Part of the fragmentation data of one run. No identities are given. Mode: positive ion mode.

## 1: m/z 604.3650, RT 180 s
No.,m/z,Height
1,89.0545,54
2,124.0752,13
3,133.0811,100
4,177.1107,62
5,221.1414,31
6,243.1503,41
7,337.1051,28
8,365.1392,18
9,601.3325,23
10,601.8542,13

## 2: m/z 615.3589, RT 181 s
No.,m/z,Height
1,89.0552,94
2,133.0797,84
3,144.0723,43
4,166.0892,86
5,177.1093,100
6,188.1004,69
7,221.1373,50
8,254.1390,49
9,612.3289,55
10,613.3467,57

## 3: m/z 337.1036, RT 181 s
No.,m/z,Height
1,105.0675,1
2,169.0462,2
3,224.1019,1
4,241.1107,1
5,273.1592,1
6,277.1782,1
7,296.0658,1
8,301.1865,1
9,335.1808,21
10,337.1042,100

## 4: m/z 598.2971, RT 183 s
No.,m/z,Height
1,121.0239,21
2,184.0698,100
3,281.1544,10
4,283.0809,15
5,283.1632,14
6,307.1625,27
7,308.1735,13
8,337.1031,9
9,595.3460,29
10,598.3013,99

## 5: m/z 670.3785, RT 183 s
No.,m/z,Height
1,89.0533,12
2,133.0819,31
3,165.0877,10
4,175.0932,13
5,177.1073,17
6,265.1603,11
7,667.3655,15
8,667.8890,12
9,668.3860,11
10,670.3747,100

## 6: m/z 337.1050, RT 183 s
No.,m/z,Height
1,167.1036,1
2,233.1015,1
3,246.1322,1
4,247.1418,1
5,280.1226,2
6,319.1493,1
7,319.1884,1
8,319.2170,1
9,335.1872,9
10,337.1033,100

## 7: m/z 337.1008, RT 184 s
No.,m/z,Height
1,179.0714,1
2,211.0464,1
3,227.0859,1
4,275.1569,1
5,291.1618,1
6,305.1100,1
7,305.1404,1
8,335.1481,2
9,335.1820,11
10,337.1041,100

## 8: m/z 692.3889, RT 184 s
No.,m/z,Height
1,81.0270,10
2,89.0540,15
3,133.0793,12
4,165.0854,21
5,177.1064,14
6,199.1254,11
7,333.1518,9
8,351.2107,14
9,689.8918,9
10,692.3887,100

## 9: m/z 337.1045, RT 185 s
No.,m/z,Height
1,161.0919,1
2,163.0670,1
3,189.0894,1
4,197.0083,1
5,201.1363,1
6,277.1740,1
7,295.0498,1
8,335.1447,2
9,335.1789,7
10,337.1045,100

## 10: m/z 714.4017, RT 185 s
No.,m/z,Height
1,201.0985,14
2,223.1249,12
3,243.1506,11
4,259.1553,13
5,349.2030,14
6,369.1495,14
7,452.3312,11
8,711.9128,14
9,712.3864,15
10,714.4031,100

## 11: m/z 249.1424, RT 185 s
No.,m/z,Height
1,172.0520,8
2,173.0524,9
3,174.1015,8
4,207.0912,8
5,219.0941,11
6,232.1281,14
7,236.0845,9
8,239.1123,8
9,240.0814,10
10,249.1447,100

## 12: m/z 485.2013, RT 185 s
No.,m/z,Height
1,131.0642,10
2,133.0800,18
3,166.0843,21
4,188.1008,15
5,261.1084,15
6,305.1284,9
7,317.0893,15
8,483.2146,11
9,483.2530,31
10,485.2016,100

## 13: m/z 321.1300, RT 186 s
No.,m/z,Height
1,79.0514,5
2,123.0397,6
3,204.0917,4
4,257.0709,4
5,294.0815,5
6,305.1068,4
7,319.1085,6
8,319.1498,21
9,319.1910,4
10,321.1298,100

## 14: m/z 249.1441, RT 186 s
No.,m/z,Height
1,95.0047,2
2,173.1517,2
3,188.0790,2
4,203.1156,2
5,208.0625,2
6,232.0650,2
7,232.0820,3
8,238.0660,3
9,240.1129,2
10,249.1449,100

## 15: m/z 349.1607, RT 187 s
No.,m/z,Height
1,123.0765,7
2,147.1162,7
3,159.0691,7
4,244.1031,9
5,293.1733,8
6,296.1535,7
7,338.1309,8
8,347.1498,12
9,347.1768,16
10,349.1640,100

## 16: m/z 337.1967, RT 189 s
No.,m/z,Height
1,112.0727,2
2,123.0766,2
3,145.1021,2
4,149.0911,2
5,153.0847,3
6,192.0069,2
7,319.1629,3
8,335.1449,8
9,335.1842,32
10,337.1979,100

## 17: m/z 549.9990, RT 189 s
No.,m/z,Height
1,124.0745,4
2,133.0814,11
3,166.0849,5
4,177.1068,9
5,199.1220,5
6,221.1339,6
7,233.0714,9
8,337.1052,100
9,338.1076,35
10,547.2601,8

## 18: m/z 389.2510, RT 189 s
No.,m/z,Height
1,153.0861,4
2,185.1202,3
3,327.2204,3
4,337.1017,5
5,339.1630,3
6,351.2430,3
7,387.0914,4
8,387.1862,6
9,387.2433,3
10,389.2520,100

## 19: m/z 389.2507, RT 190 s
No.,m/z,Height
1,193.0791,4
2,221.1032,4
3,291.1922,4
4,309.0984,4
5,333.1653,4
6,333.2473,6
7,346.2460,4
8,373.1872,4
9,387.2068,4
10,389.2509,100

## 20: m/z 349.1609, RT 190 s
No.,m/z,Height
1,125.0910,4
2,151.1038,7
3,157.0919,5
4,165.1323,4
5,191.0610,5
6,207.0909,6
7,244.0852,4
8,333.2052,4
9,347.1823,22
10,349.1614,100

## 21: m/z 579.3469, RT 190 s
No.,m/z,Height
1,89.0528,20
2,133.0826,30
3,142.0863,17
4,177.1099,31
5,267.1499,20
6,365.1390,19
7,366.1459,17
8,577.2703,17
9,577.3184,34
10,579.3513,100

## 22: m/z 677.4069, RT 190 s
No.,m/z,Height
1,89.0534,14
2,133.0822,23
3,177.1125,28
4,333.2025,13
5,337.1059,94
6,337.1977,30
7,351.2172,14
8,365.1375,100
9,365.1872,14
10,366.1390,44

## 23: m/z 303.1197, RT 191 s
No.,m/z,Height
1,111.0734,9
2,151.1124,9
3,192.9975,8
4,193.1579,8
5,201.1264,9
6,205.1248,10
7,230.0315,8
8,235.1265,10
9,301.1866,8
10,303.1196,100

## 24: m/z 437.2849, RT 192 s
No.,m/z,Height
1,162.0871,6
2,201.0536,6
3,233.0784,8
4,328.1649,7
5,375.2148,9
6,403.2798,6
7,418.8513,6
8,435.2366,100
9,435.2711,72
10,437.2825,91

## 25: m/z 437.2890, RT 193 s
No.,m/z,Height
1,191.0619,6
2,225.1132,7
3,233.0780,6
4,267.1497,6
5,275.1385,6
6,377.2235,9
7,419.2782,6
8,435.1556,7
9,435.2331,95
10,437.2861,100

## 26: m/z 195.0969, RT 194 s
No.,m/z,Height
1,89.0495,15
2,136.0804,10
3,140.0484,10
4,142.0519,11
5,172.9714,10
6,174.0685,9
7,176.0594,13
8,185.0803,10
9,185.0950,10
10,195.0952,100

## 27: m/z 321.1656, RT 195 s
No.,m/z,Height
1,123.0305,7
2,151.0347,7
3,177.0183,8
4,223.1296,8
5,249.1463,9
6,285.1092,7
7,319.1265,12
8,319.1512,21
9,319.1873,13
10,321.1662,100

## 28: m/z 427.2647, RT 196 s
No.,m/z,Height
1,85.0326,16
2,93.0626,10
3,143.1050,10
4,184.0679,11
5,208.1524,11
6,215.1372,11
7,389.2036,11
8,425.2139,25
9,425.2510,14
10,427.2675,100

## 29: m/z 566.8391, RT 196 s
No.,m/z,Height
1,124.0763,12
2,337.1056,100
3,338.1117,26
4,365.1353,10
5,415.2570,10
6,563.3367,10
7,564.2776,9
8,564.3572,19
9,565.2550,11
10,565.2940,33

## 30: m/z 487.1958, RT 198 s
No.,m/z,Height
1,143.0827,4
2,177.0571,7
3,207.0628,4
4,237.1190,4
5,261.1104,7
6,325.0977,6
7,325.1443,100
8,326.1453,18
9,327.1541,4
10,485.2338,19

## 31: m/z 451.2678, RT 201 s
No.,m/z,Height
1,261.1098,4
2,335.1808,26
3,336.1830,6
4,349.2031,6
5,391.2111,6
6,393.2241,20
7,433.2500,5
8,449.2510,35
9,449.3062,5
10,451.2651,100

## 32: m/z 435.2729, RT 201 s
No.,m/z,Height
1,205.1231,3
2,213.1071,3
3,247.1354,4
4,401.2169,6
5,402.2098,3
6,417.2588,4
7,433.1821,4
8,433.2168,13
9,433.2591,20
10,435.2684,100

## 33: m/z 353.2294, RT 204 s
No.,m/z,Height
1,137.0541,3
2,178.0992,2
3,237.0987,3
4,258.0985,4
5,293.1793,2
6,315.1945,3
7,333.1960,3
8,351.1662,3
9,351.2097,18
10,353.2303,100

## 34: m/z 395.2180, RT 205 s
No.,m/z,Height
1,85.0328,54
2,155.1050,23
3,185.1225,53
4,258.0994,25
5,261.1068,12
6,275.1429,13
7,276.1265,15
8,295.2178,13
9,393.2231,46
10,395.2185,100

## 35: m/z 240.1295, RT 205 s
No.,m/z,Height
1,105.0282,20
2,117.0863,11
3,163.0721,100
4,164.0756,8

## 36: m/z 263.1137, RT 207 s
No.,m/z,Height
1,261.1089,100
2,263.1154,25

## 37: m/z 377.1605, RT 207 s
No.,m/z,Height
1,149.0601,2
2,179.0025,2
3,197.0790,6
4,206.0845,2
5,258.1007,100
6,259.1024,9
7,260.0927,3
8,277.0727,2
9,375.2159,6

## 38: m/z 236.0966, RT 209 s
No.,m/z,Height
1,105.0272,9
2,115.0715,12
3,163.0708,100
4,171.0358,7
5,171.0980,7
6,192.1219,9
7,209.0672,7
8,221.9806,6
9,227.0615,10
10,236.0927,20

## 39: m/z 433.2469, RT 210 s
No.,m/z,Height
1,171.0979,20
2,175.1063,11
3,189.1065,13
4,227.1253,96
5,245.1352,41
6,397.2185,25
7,415.2307,100
8,416.2372,17
9,417.2354,12
10,431.2103,21

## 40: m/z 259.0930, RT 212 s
No.,m/z,Height
1,231.0493,1
2,259.0919,100

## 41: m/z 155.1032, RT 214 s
No.,m/z,Height
1,81.0295,3
2,93.0658,2
3,95.0428,3
4,95.0801,4
5,99.0384,3
6,109.0593,2
7,109.0959,100
8,137.0925,42
9,155.1035,34

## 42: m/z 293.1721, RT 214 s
No.,m/z,Height
1,109.1047,16
2,123.0370,63
3,123.0755,14
4,165.1222,13
5,177.0860,20
6,183.0958,28
7,235.1291,30
8,268.0521,18
9,275.1847,15
10,293.1697,100

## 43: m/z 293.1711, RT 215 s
No.,m/z,Height
1,93.0644,10
2,123.0368,41
3,177.0859,12
4,183.0969,13
5,205.1192,9
6,209.1081,8
7,235.1275,17
8,236.1343,12
9,275.2056,9
10,293.1711,100

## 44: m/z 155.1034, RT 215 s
No.,m/z,Height
1,79.0458,5
2,95.0436,7
3,99.0369,6
4,99.0732,5
5,109.0965,100
6,110.0996,5
7,127.1099,11
8,137.0937,29
9,144.0589,5
10,155.1028,44

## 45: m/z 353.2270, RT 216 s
No.,m/z,Height
1,99.0780,11
2,123.0388,6
3,207.1392,6
4,219.1025,5
5,231.2035,6
6,248.1714,6
7,291.7022,6
8,335.2118,7
9,351.2132,56
10,353.2293,100

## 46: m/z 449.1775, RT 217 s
No.,m/z,Height
1,133.0603,4
2,193.1192,3
3,241.1452,5
4,333.0952,6
5,334.0931,4
6,411.2366,3
7,429.2475,5
8,447.2325,7
9,447.2681,9
10,449.1774,100

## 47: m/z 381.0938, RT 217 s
No.,m/z,Height
1,85.0225,8
2,175.1202,6
3,195.0974,6
4,223.0712,11
5,233.0792,27
6,233.1523,7
7,282.0738,7
8,299.6715,7
9,379.2173,31
10,381.0960,100

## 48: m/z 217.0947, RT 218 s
No.,m/z,Height
1,128.0467,7
2,135.1071,7
3,159.0698,9
4,159.1918,11
5,182.0930,7
6,185.1030,8
7,191.0300,8
8,197.1032,8
9,202.0980,8
10,217.0943,100

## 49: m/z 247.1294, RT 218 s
No.,m/z,Height
1,115.1106,8
2,117.0859,8
3,157.1012,7
4,201.0469,10
5,211.1684,8
6,219.0920,12
7,225.1197,10
8,236.1132,9
9,237.0978,11
10,247.1299,100

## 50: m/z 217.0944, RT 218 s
No.,m/z,Height
1,112.0120,7
2,172.1012,6
3,173.1339,6
4,176.0737,10
5,184.0956,10
6,186.0678,7
7,193.0701,6
8,193.1001,12
9,195.2491,7
10,217.0970,100

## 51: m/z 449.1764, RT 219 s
No.,m/z,Height
1,89.0538,10
2,149.0201,22
3,149.0562,66
4,150.0206,6
5,150.0609,5
6,191.1008,5
7,193.0845,18
8,447.2332,17
9,447.2754,14
10,449.1788,100

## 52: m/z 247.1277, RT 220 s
No.,m/z,Height
1,131.0475,8
2,148.0311,7
3,160.0387,11
4,178.0504,7
5,193.0963,7
6,213.0910,7
7,217.0815,7
8,229.1315,7
9,231.1428,10
10,247.1302,100

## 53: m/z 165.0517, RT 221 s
No.,m/z,Height
1,121.0232,16
2,165.0503,100

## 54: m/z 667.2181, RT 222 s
No.,m/z,Height
1,337.1071,49
2,337.1975,12
3,338.1141,15
4,353.0971,100
5,354.0996,19
6,429.1893,9
7,549.2224,13
8,609.2562,9
9,665.3655,13
10,665.4429,10

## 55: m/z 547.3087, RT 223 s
No.,m/z,Height
1,227.1248,30
2,245.1353,13
3,337.1023,100
4,338.1053,26
5,369.2314,17
6,387.1999,29
7,529.2951,24
8,545.2745,24
9,545.3068,19
10,545.3431,38

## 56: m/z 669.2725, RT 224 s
No.,m/z,Height
1,337.1042,50
2,338.1096,6
3,353.0975,35
4,354.1034,7
5,489.2105,4
6,549.2321,6
7,609.2474,10
8,610.2593,8
9,667.3221,4
10,669.2717,100

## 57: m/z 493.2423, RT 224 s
No.,m/z,Height
1,147.1131,5
2,191.0943,5
3,233.1130,5
4,251.1584,7
5,273.1462,6
6,439.2821,5
7,473.2889,7
8,491.2596,33
9,491.3024,14
10,493.2410,100

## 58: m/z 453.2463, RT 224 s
No.,m/z,Height
1,95.0779,7
2,239.1516,10
3,245.1420,9
4,247.0839,7
5,258.1172,6
6,311.1509,6
7,351.2153,12
8,433.2584,10
9,451.2621,45
10,453.2468,100

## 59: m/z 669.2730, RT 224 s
No.,m/z,Height
1,337.1049,32
2,338.1049,3
3,353.1009,31
4,354.1049,8
5,549.2260,5
6,609.2536,11
7,610.2558,5
8,666.3685,3
9,667.3448,4
10,669.2723,100

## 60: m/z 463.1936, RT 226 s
No.,m/z,Height
1,149.0541,4
2,171.1002,3
3,215.0897,2
4,233.0802,2
5,261.1050,3
6,445.2928,5
7,447.2349,4
8,460.3471,3
9,461.2538,14
10,463.1954,100

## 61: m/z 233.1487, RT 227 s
No.,m/z,Height
1,105.0338,29
2,127.1072,26
3,134.0540,22
4,163.0715,35
5,184.0391,25
6,204.1338,19
7,209.1120,21
8,211.0887,63
9,219.0410,22
10,233.1505,100

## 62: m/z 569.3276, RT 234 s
No.,m/z,Height
1,221.1495,8
2,227.1225,7
3,261.1077,18
4,279.1968,7
5,319.1914,6
6,535.3082,8
7,566.3868,8
8,567.2844,24
9,567.3618,10
10,569.3240,100

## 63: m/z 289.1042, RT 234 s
No.,m/z,Height
1,125.0787,7
2,133.0439,9
3,137.0397,6
4,141.0128,6
5,153.0632,6
6,169.1098,8
7,209.1506,7
8,221.0809,9
9,252.0884,8
10,289.1020,100

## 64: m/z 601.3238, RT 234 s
No.,m/z,Height
1,227.1259,72
2,337.1016,27
3,365.1369,62
4,397.2202,40
5,413.2152,71
6,414.2139,26
7,415.2346,31
8,583.3086,100
9,584.3128,48
10,599.3214,29

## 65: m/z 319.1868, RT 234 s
No.,m/z,Height
1,125.1320,14
2,165.1718,12
3,176.0939,13
4,180.1424,15
5,263.2318,14
6,264.2338,20
7,275.1787,13
8,299.2534,12
9,317.1383,13
10,319.1847,100

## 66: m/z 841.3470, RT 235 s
No.,m/z,Height
1,339.1907,2
2,481.2214,2
3,721.3043,6
4,722.3063,2
5,781.3224,12
6,782.3243,6
7,837.4260,2
8,839.3400,2
9,839.4727,3
10,841.3464,100

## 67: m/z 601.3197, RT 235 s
No.,m/z,Height
1,175.1302,12
2,227.1251,25
3,365.1347,32
4,413.2127,44
5,414.2211,12
6,415.2295,12
7,583.3156,36
8,597.3264,23
9,598.3283,100
10,599.3281,46

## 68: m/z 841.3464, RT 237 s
No.,m/z,Height
1,279.1732,2
2,339.1978,2
3,601.2584,4
4,661.2840,3
5,721.3017,6
6,781.3293,18
7,782.3317,5
8,783.3324,3
9,839.3876,2
10,841.3445,100

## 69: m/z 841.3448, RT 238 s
No.,m/z,Height
1,339.1909,2
2,541.2351,3
3,601.2512,3
4,721.2980,7
5,722.3206,2
6,781.3282,16
7,782.3289,6
8,783.3478,3
9,839.4479,2
10,841.3457,100

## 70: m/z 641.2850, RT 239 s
No.,m/z,Height
1,227.1244,14
2,245.0706,5
3,263.0782,8
4,331.1906,6
5,453.1786,26
6,467.2275,5
7,471.1755,8
8,607.3259,5
9,639.3367,24
10,641.2813,100

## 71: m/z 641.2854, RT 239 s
No.,m/z,Height
1,227.1255,31
2,245.0669,10
3,261.1099,15
4,453.1835,15
5,454.1763,13
6,471.1875,12
7,639.2433,13
8,639.3359,30
9,639.3785,21
10,641.2862,100

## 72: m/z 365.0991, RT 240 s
No.,m/z,Height
1,136.0445,5
2,143.1057,6
3,176.0725,4
4,180.9881,21
5,243.1130,7
6,245.1053,5
7,305.2051,4
8,331.1721,4
9,363.2167,17
10,365.1029,100

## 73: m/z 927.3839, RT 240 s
No.,m/z,Height
1,365.2125,1
2,509.2207,1
3,567.2556,2
4,627.2719,2
5,807.3383,8
6,808.3487,2
7,867.3615,15
8,868.3683,6
9,869.3728,2
10,927.3813,100

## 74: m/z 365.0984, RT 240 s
No.,m/z,Height
1,134.9789,8
2,153.0953,9
3,162.9758,12
4,180.9890,51
5,199.0011,19
6,307.1958,11
7,311.1188,8
8,363.1746,9
9,363.2104,18
10,365.1009,100

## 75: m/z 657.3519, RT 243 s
No.,m/z,Height
1,227.1243,100
2,397.2216,47
3,415.2293,42
4,451.2252,24
5,469.2394,93
6,470.2370,23
7,621.3322,48
8,639.3323,56
9,640.3472,20
10,655.3842,36

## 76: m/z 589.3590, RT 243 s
No.,m/z,Height
1,171.1004,31
2,227.1259,53
3,245.1349,28
4,381.1337,100
5,382.1336,32
6,429.2494,28
7,553.3353,45
8,571.3544,57
9,572.3508,28
10,587.3423,32

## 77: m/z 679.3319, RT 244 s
No.,m/z,Height
1,337.1024,39
2,365.1355,94
3,366.1397,42
4,367.2161,12
5,381.1270,15
6,677.3128,13
7,677.3669,13
8,677.4023,13
9,677.4525,19
10,679.3304,100

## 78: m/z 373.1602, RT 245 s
No.,m/z,Height
1,113.0520,5
2,149.0580,5
3,163.0686,3
4,217.1175,4
5,268.2627,12
6,269.2589,4
7,326.3349,5
8,333.1637,6
9,371.2761,8
10,373.1632,100

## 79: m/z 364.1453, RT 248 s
No.,m/z,Height
1,113.9579,89
2,217.0093,78
3,249.1440,100
4,269.1484,96
5,305.1274,82
6,342.1337,82
7,342.8640,78
8,345.2427,76
9,362.2314,91
10,362.2672,76

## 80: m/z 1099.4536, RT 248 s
No.,m/z,Height
1,236.1304,2
2,273.1679,3
3,595.3557,2
4,859.3669,2
5,979.3831,3
6,980.4197,5
7,1039.4233,7
8,1040.4357,6
9,1041.4564,3
10,1099.4573,100

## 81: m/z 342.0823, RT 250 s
No.,m/z,Height
1,105.0278,87
2,106.0318,10
3,149.0562,100
4,150.0618,15
5,163.0724,13
6,238.9981,23
7,265.0117,22
8,283.0260,88
9,284.0274,16
10,342.0836,26

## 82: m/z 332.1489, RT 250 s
No.,m/z,Height
1,105.0276,6
2,149.0560,100
3,150.0598,10

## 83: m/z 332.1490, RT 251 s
No.,m/z,Height
1,105.0286,9
2,149.0562,100
3,150.0593,10
4,197.0078,2

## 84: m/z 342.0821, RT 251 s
No.,m/z,Height
1,105.0284,79
2,149.0559,100
3,163.0731,12
4,212.9828,10
5,239.0003,15
6,265.0156,22
7,281.0303,9
8,283.0253,71
9,284.0272,14
10,342.0833,17

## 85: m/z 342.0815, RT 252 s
No.,m/z,Height
1,105.0280,68
2,149.0559,100
3,163.0719,16
4,212.9831,8
5,239.0018,13
6,265.0146,20
7,283.0251,91
8,284.0257,10
9,285.0263,7
10,342.0844,16

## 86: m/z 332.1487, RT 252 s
No.,m/z,Height
1,105.0277,7
2,149.0560,100
3,150.0590,10

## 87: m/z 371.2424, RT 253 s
No.,m/z,Height
1,125.0942,11
2,127.1058,7
3,149.0562,35
4,171.0965,12
5,189.1103,28
6,319.1077,7
7,324.3260,35
8,337.2271,8
9,369.3826,9
10,371.2409,100

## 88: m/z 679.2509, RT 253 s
No.,m/z,Height
1,337.1046,79
2,338.1093,13
3,339.1091,4
4,363.1174,10
5,365.1349,100
6,366.1393,30
7,367.1419,4
8,677.3485,5
9,677.3978,4
10,677.4420,7

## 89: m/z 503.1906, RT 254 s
No.,m/z,Height
1,105.0298,4
2,149.0558,100
3,150.0577,8
4,193.0834,13
5,194.0878,2
6,293.0970,7
7,337.1257,11
8,338.1300,2
9,501.2902,5
10,501.3248,4

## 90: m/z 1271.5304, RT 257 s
No.,m/z,Height
1,469.2634,1
2,951.4600,1
3,971.4377,1
4,1052.3964,1
5,1091.4736,1
6,1151.4969,1
7,1211.5146,4
8,1212.5127,1
9,1213.5227,1
10,1271.5286,100

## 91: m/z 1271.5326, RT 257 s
No.,m/z,Height
1,233.1187,1
2,456.7050,1
3,900.3578,1
4,1031.4293,1
5,1091.4534,1
6,1151.4918,3
7,1211.5177,6
8,1212.5166,2
9,1213.5306,1
10,1271.5262,100

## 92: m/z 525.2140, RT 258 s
No.,m/z,Height
1,157.0814,3
2,261.1083,8
3,305.1031,4
4,409.1195,4
5,489.3271,3
6,507.3396,3
7,523.1579,6
8,523.2782,5
9,523.3264,3
10,525.2104,100

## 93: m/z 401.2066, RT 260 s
No.,m/z,Height
1,121.0991,2
2,239.1645,2
3,246.1331,2
4,271.1499,3
5,297.1364,2
6,345.1405,10
7,346.1569,2
8,399.2559,8
9,399.3051,2
10,401.2059,100

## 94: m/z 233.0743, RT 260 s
No.,m/z,Height
1,101.0181,13
2,102.0198,6
3,157.0832,3
4,175.0807,2
5,179.0327,4
6,186.1376,4
7,191.1906,4
8,199.0755,3
9,214.0447,2
10,233.0765,100

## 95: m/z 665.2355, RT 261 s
No.,m/z,Height
1,337.1036,62
2,338.1042,12
3,339.1066,3
4,351.1193,100
5,352.1259,16
6,353.1253,4
7,663.3674,5
8,663.4291,4

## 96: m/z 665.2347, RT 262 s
No.,m/z,Height
1,337.1042,70
2,338.1069,18
3,339.1057,5
4,351.1200,100
5,352.1234,24
6,415.3306,4
7,658.0978,3
8,661.4014,5
9,663.3524,5
10,663.4245,15

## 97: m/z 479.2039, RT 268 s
No.,m/z,Height
1,85.0592,4
2,348.1202,5
3,441.3405,4
4,443.3206,3
5,445.2423,3
6,465.3424,4
7,476.2553,5
8,477.2763,13
9,477.3439,3
10,479.2054,100

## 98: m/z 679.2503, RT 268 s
No.,m/z,Height
1,337.1037,100
2,338.1066,22
3,339.1125,3
4,365.1357,64
5,366.1387,13
6,367.1403,3
7,676.4014,6
8,676.9020,4
9,677.3951,3

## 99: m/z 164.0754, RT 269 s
No.,m/z,Height
1,91.0498,3
2,105.0283,100
3,106.0317,9
4,135.0401,2
5,164.0762,29

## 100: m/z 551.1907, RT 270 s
No.,m/z,Height
1,105.0285,4
2,149.0560,100
3,150.0596,11
4,193.0838,38
5,194.0875,3
6,341.1016,7
7,385.1276,3
8,548.3699,3
9,549.3334,3
10,549.3594,3

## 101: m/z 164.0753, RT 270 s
No.,m/z,Height
1,81.0255,6
2,91.0479,5
3,105.0276,100
4,106.0320,7
5,107.0794,2
6,142.0634,4
7,164.0764,31

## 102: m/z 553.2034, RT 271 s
No.,m/z,Height
1,105.0277,3
2,133.0804,2
3,149.0551,35
4,150.0587,4
5,193.0835,12
6,333.0923,3
7,551.3221,9
8,551.5625,5
9,551.6526,3
10,553.2053,100

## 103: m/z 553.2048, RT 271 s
No.,m/z,Height
1,89.0520,2
2,133.0816,2
3,149.0553,6
4,333.0915,5
5,550.0610,2
6,550.3116,3
7,551.3195,13
8,551.5667,4
9,551.6566,6
10,553.2042,100

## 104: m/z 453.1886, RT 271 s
No.,m/z,Height
1,163.0727,2
2,177.1134,2
3,193.1154,3
4,281.1830,3
5,317.1932,2
6,451.0206,2
7,451.2059,3
8,451.2592,5
9,451.3053,4
10,453.1888,100

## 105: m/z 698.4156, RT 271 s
No.,m/z,Height
1,133.0814,9
2,144.0715,6
3,155.0943,7
4,177.1108,4
5,399.1727,5
6,695.4421,5
7,696.0726,5
8,696.4188,21
9,696.7603,14
10,698.4119,100

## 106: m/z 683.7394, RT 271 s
No.,m/z,Height
1,133.0809,15
2,337.1038,13
3,338.1088,13
4,365.1361,21
5,366.1379,18
6,680.4561,15
7,681.3853,11
8,681.7402,20
9,682.0839,22
10,683.7365,100

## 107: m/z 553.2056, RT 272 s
No.,m/z,Height
1,89.0548,2
2,133.0823,3
3,166.0851,1
4,333.0950,4
5,388.3044,5
6,549.9866,2
7,551.3204,13
8,551.5700,3
9,551.6590,11
10,553.2050,100

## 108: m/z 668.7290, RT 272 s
No.,m/z,Height
1,89.0543,6
2,133.0811,7
3,166.0868,7
4,177.1085,6
5,188.1009,9
6,210.1141,4
7,665.4417,4
8,666.7205,10
9,667.0670,21
10,668.7279,100

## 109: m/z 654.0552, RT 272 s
No.,m/z,Height
1,89.0524,6
2,133.0819,11
3,155.0963,4
4,166.0878,5
5,177.1104,9
6,221.1368,5
7,353.1791,7
8,652.0436,18
9,652.3907,23
10,654.0510,100

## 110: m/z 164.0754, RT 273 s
No.,m/z,Height
1,105.0282,100
2,106.0309,8
3,164.0756,31

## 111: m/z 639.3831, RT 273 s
No.,m/z,Height
1,89.0538,79
2,133.0799,90
3,163.0717,65
4,166.0854,37
5,177.1102,33
6,188.1005,38
7,210.1170,31
8,636.4353,74
9,637.3668,49
10,637.7116,100

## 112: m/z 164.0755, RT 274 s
No.,m/z,Height
1,105.0283,100
2,106.0317,11
3,164.0760,26

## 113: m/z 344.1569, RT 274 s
No.,m/z,Height
1,105.0282,13
2,163.0721,100
3,164.0752,10

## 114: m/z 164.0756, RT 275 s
No.,m/z,Height
1,105.0281,100
2,106.0324,8
3,164.0755,36

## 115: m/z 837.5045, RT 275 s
No.,m/z,Height
1,89.0539,2
2,133.0815,6
3,166.0869,2
4,177.1105,5
5,221.1362,2
6,247.2051,2
7,291.2303,4
8,835.0208,15
9,835.5238,17
10,837.5008,100

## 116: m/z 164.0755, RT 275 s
No.,m/z,Height
1,105.0282,100
2,106.0311,8
3,164.0751,28

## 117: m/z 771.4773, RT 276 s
No.,m/z,Height
1,89.0542,39
2,133.0817,71
3,177.1094,61
4,221.1355,37
5,247.2041,21
6,265.1645,21
7,291.2320,35
8,768.4535,30
9,768.9805,97
10,769.4839,100

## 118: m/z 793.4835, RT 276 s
No.,m/z,Height
1,89.0530,6
2,133.0821,9
3,177.1095,6
4,221.1358,5
5,247.2044,3
6,291.2312,6
7,790.4668,6
8,790.9938,18
9,791.4936,16
10,793.4735,100

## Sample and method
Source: Homo sapiens
MS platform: maXis
This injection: material: skin; clinical group: healthy
Dataset: DrugMetabolism
MassIVE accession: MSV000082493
